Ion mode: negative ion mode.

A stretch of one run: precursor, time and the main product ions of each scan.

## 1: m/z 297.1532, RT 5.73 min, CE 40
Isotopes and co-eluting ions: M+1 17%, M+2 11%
79.957 = 1.7
80.964 = 2.4
183.011 = 35.2
184.019 = 4.6
297.154 = 100.0

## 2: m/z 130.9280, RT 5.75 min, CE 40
69.033 = 4.8
85.065 = 100.0
87.044 = 4.4
88.039 = 4.1
98.938 = 12.8
113.060 = 3.2
113.925 = 64.9
130.928 = 7.9

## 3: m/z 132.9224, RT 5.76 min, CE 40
100.933 = 22.8
115.920 = 100.0
132.922 = 12.1

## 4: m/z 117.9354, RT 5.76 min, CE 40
99.925 = 100.0
100.925 = 56.5
101.923 = 19.7

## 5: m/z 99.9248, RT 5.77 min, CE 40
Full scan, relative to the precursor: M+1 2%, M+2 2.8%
99.925 = 100.0
99.949 = 0.5
99.955 = 0.7

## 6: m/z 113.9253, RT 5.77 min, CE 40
97.930 = 22.4
113.925 = 100.0

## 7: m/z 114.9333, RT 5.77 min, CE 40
97.930 = 18.4
114.933 = 100.0

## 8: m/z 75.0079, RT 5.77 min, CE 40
72.992 = 4.7
75.008 = 100.0

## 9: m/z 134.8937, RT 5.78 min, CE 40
68.994 = 1.2
92.024 = 12.2
92.049 = 1.4
99.924 = 2.4
100.932 = 0.7
102.931 = 5.0
107.035 = 5.2
115.920 = 2.2
117.918 = 24.7
134.894 = 100.0

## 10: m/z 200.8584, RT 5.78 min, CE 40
80.964 = 5.8
99.925 = 100.0
116.071 = 7.1
121.065 = 4.3
130.086 = 27.1
139.111 = 4.4
156.102 = 12.0
158.892 = 7.6
200.858 = 99.8

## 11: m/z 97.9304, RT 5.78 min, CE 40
70.029 = 1.1
97.930 = 100.0

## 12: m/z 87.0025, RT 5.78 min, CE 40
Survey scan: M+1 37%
87.002 = 100.0
87.027 = 0.7

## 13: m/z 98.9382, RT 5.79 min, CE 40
50.003 = 1.2
78.965 = 1.6
81.935 = 0.9
98.938 = 100.0

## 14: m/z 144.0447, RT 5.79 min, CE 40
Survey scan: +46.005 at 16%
99.925 = 1.2
100.076 = 1.0
144.044 = 100.0

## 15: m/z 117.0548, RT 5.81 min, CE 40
73.028 = 5.5
99.925 = 100.0
100.925 = 17.1

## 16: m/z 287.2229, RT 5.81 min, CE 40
59.013 = 3.9
65.002 = 10.6
83.013 = 5.8
107.013 = 17.2
125.023 = 11.5
135.044 = 100.0
151.003 = 92.1
259.059 = 5.9
287.222 = 35.2

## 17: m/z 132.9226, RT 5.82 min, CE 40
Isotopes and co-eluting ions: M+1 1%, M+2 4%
100.933 = 19.7
115.920 = 100.0
132.922 = 11.7

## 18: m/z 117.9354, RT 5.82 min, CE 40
99.925 = 100.0
100.925 = 54.6
101.923 = 20.9

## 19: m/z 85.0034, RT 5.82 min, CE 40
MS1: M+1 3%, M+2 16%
57.992 = 5.3
85.003 = 100.0

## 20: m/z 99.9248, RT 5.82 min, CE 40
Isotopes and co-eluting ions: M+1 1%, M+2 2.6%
99.893 = 0.6
99.925 = 100.0
99.949 = 0.7
99.955 = 0.6

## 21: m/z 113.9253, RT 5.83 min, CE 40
97.930 = 22.3
113.925 = 100.0

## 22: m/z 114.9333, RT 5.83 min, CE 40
97.930 = 18.0
99.924 = 0.7
114.933 = 100.0

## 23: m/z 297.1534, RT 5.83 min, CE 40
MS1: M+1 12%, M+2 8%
80.964 = 4.6
113.110 = 2.1
183.011 = 38.9
184.019 = 3.1
297.154 = 100.0

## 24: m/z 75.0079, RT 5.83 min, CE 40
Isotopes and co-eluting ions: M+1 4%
53.979 = 0.7
72.992 = 5.1
75.008 = 100.0

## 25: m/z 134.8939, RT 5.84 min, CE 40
65.014 = 0.9
92.024 = 14.1
92.048 = 1.1
99.924 = 2.3
100.932 = 1.0
102.931 = 6.6
107.035 = 7.0
115.920 = 2.2
117.918 = 28.7
134.894 = 100.0

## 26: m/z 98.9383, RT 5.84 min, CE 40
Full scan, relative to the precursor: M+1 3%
50.002 = 2.0
71.013 = 1.0
78.964 = 1.4
98.938 = 100.0

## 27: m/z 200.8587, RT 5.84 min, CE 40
80.965 = 4.8
99.925 = 100.0
116.070 = 5.1
121.065 = 3.5
130.086 = 16.9
139.112 = 4.9
156.104 = 7.8
158.892 = 6.4
200.858 = 92.2

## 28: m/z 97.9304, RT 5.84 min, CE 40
70.029 = 1.1
97.930 = 100.0

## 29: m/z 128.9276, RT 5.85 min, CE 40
84.938 = 100.0
85.028 = 29.7
99.925 = 94.4

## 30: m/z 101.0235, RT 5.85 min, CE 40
83.930 = 100.0

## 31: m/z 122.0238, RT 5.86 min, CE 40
78.034 = 7.8
81.889 = 4.5
94.029 = 60.7
122.026 = 100.0

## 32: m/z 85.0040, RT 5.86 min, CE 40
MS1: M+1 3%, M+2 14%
57.992 = 100.0
62.562 = 67.4
80.564 = 64.8

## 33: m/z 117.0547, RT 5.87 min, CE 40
73.028 = 6.4
99.925 = 100.0
100.925 = 16.7

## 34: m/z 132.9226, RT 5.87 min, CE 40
100.933 = 18.7
115.919 = 100.0
132.922 = 11.8

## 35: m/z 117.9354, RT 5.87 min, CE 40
99.925 = 100.0
100.925 = 57.1
101.923 = 19.2

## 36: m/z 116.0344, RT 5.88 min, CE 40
99.925 = 100.0

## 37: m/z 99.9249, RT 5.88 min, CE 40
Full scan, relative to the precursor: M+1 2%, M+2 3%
99.893 = 0.6
99.925 = 100.0
99.949 = 0.9
99.955 = 0.7

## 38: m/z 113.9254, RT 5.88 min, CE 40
97.930 = 21.9
113.925 = 100.0

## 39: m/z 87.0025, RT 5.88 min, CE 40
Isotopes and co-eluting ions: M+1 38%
87.002 = 100.0

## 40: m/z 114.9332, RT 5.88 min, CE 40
97.930 = 19.3
114.933 = 100.0

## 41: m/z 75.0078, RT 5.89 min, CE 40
72.017 = 0.7
72.992 = 4.8
75.008 = 100.0

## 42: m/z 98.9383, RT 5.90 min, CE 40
50.002 = 2.3
71.013 = 1.3
78.965 = 1.6
89.872 = 0.8
98.938 = 100.0

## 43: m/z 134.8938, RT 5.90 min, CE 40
92.024 = 11.8
92.050 = 0.7
99.925 = 3.1
102.930 = 4.4
107.035 = 6.6
115.920 = 1.7
117.918 = 23.4
134.894 = 100.0

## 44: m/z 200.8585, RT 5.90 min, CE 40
80.964 = 7.9
99.925 = 100.0
116.070 = 3.7
121.066 = 4.9
130.086 = 17.9
139.112 = 4.7
156.104 = 8.5
158.892 = 6.8
200.858 = 99.2

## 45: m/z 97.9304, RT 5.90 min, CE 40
97.930 = 100.0
97.954 = 1.4
97.959 = 1.3
98.023 = 8.3

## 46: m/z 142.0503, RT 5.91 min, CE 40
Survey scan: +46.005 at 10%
86.123 = 100.0

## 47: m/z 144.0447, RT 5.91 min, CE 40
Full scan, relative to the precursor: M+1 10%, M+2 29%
79.956 = 0.7
100.076 = 2.0
102.056 = 0.8
144.044 = 100.0

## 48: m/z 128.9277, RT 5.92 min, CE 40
84.938 = 84.3
85.028 = 37.7
99.924 = 100.0
115.922 = 7.3

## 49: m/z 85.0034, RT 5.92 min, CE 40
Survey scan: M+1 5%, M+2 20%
57.992 = 5.1
85.003 = 100.0

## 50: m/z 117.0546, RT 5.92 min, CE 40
73.028 = 7.9
99.925 = 100.0
100.925 = 15.9

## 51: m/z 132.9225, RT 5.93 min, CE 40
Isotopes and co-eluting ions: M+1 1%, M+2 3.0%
100.932 = 22.5
115.919 = 100.0
132.922 = 12.3

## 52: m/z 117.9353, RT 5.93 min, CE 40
99.925 = 100.0
100.925 = 58.3
101.922 = 19.3

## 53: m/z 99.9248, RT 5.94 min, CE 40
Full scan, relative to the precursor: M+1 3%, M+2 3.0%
99.925 = 100.0
99.949 = 0.6
99.955 = 0.7

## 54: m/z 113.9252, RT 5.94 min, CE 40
97.930 = 21.5
113.925 = 100.0

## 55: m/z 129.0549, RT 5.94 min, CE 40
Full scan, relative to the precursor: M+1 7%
84.938 = 100.0
85.028 = 39.4
99.925 = 95.1
129.057 = 68.1

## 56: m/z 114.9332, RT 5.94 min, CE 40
97.930 = 18.8
99.924 = 0.7
114.933 = 100.0

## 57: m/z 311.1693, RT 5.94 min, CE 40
72.065 = 4.8
79.955 = 4.6
87.044 = 6.0
183.011 = 100.0
184.019 = 9.2
215.064 = 23.7
223.171 = 23.3
231.045 = 4.9
293.207 = 8.6

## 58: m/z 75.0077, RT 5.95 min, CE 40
72.992 = 5.0
75.008 = 100.0

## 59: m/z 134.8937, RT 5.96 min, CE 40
65.014 = 1.4
92.024 = 17.4
99.925 = 4.0
102.930 = 6.0
107.035 = 9.7
115.920 = 3.1
117.918 = 25.6
134.893 = 100.0

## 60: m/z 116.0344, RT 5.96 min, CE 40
99.925 = 100.0

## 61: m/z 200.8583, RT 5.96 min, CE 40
80.964 = 13.7
88.039 = 4.4
99.925 = 96.5
116.070 = 6.6
121.065 = 5.7
130.086 = 25.3
139.111 = 9.1
156.103 = 11.6
158.893 = 8.2
183.101 = 3.3
200.857 = 100.0

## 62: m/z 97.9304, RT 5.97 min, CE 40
70.029 = 1.1
97.930 = 100.0

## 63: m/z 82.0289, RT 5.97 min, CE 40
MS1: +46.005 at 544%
52.018 = 1.5
54.038 = 1.5
55.018 = 5.6
80.013 = 1.4
82.029 = 100.0
